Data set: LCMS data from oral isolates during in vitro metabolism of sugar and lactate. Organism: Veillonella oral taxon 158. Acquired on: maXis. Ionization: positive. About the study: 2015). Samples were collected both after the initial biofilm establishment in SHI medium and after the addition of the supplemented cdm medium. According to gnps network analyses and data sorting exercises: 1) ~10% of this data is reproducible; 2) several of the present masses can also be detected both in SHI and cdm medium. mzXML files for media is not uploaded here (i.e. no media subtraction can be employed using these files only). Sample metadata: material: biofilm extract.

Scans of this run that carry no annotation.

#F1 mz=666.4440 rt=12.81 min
198.0468 [71]
283.2643 [68]
349.1772 [73]
356.9553 [69]
371.2618 [100]
413.9788 [74]
600.3776 [71]
663.4622 [70]
663.6177 [71]
664.4716 [73]

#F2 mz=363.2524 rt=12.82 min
139.0018 [11]
150.1290 [12]
158.9660 [11]
167.9958 [9]
219.2024 [10]
226.9527 [17]
238.1923 [11]
251.1271 [11]
252.1272 [10]
363.2510 [100]

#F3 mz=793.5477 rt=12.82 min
184.0751 [39]
307.1058 [18]
370.3287 [17]
476.0985 [16]
542.4859 [58]
543.4840 [39]
725.5574 [100]
726.5593 [49]
727.5653 [19]
793.5368 [40]

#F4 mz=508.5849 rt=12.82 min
133.0967 [11]
269.2995 [10]
284.3275 [16]
299.0472 [9]
464.8065 [9]
471.1052 [9]
505.4080 [10]
506.4657 [14]
506.5776 [9]
508.5802 [100]

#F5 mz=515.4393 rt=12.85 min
97.0655 [8]
105.0691 [7]
231.1229 [7]
378.3275 [19]
379.3483 [22]
411.3760 [8]
424.6521 [7]
477.3354 [11]
493.3397 [8]
515.4373 [100]

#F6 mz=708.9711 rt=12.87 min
184.0725 [100]
185.0755 [33]
186.0775 [19]
350.3119 [20]
356.3522 [53]
357.3525 [16]
378.3375 [19]
705.5762 [58]
706.5808 [22]
707.4700 [19]

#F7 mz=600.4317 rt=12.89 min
135.0037 [21]
135.1061 [24]
156.1757 [100]
157.1763 [22]
182.9959 [23]
223.0969 [25]
247.0554 [31]
298.2564 [71]
578.6816 [26]
598.5435 [23]

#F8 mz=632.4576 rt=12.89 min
195.0000 [11]
226.9491 [10]
256.2639 [71]
257.2663 [18]
359.1895 [10]
430.9161 [10]
467.4189 [10]
611.0005 [10]
630.4057 [29]
632.4525 [100]

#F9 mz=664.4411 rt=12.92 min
221.1481 [3]
264.2729 [3]
464.1149 [4]
523.5021 [4]
660.8088 [5]
661.4531 [5]
661.5214 [5]
661.6057 [7]
662.6719 [5]
664.4438 [100]

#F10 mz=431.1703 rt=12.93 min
116.0555 [11]
172.1192 [23]
226.9568 [8]
227.0840 [100]
228.0840 [8]
229.0809 [7]
245.0939 [8]
246.0948 [4]

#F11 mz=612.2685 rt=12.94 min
116.0562 [24]
118.0508 [11]
172.1201 [100]
173.1223 [16]
174.1193 [15]
204.0913 [31]
236.0671 [55]
335.2375 [13]
609.4627 [30]
610.4531 [12]

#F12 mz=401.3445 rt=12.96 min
135.0851 [7]
135.1175 [7]
147.1186 [9]
157.1031 [14]
175.1260 [9]
184.0748 [10]
371.7563 [7]
383.3365 [13]
384.3475 [9]
401.3461 [100]
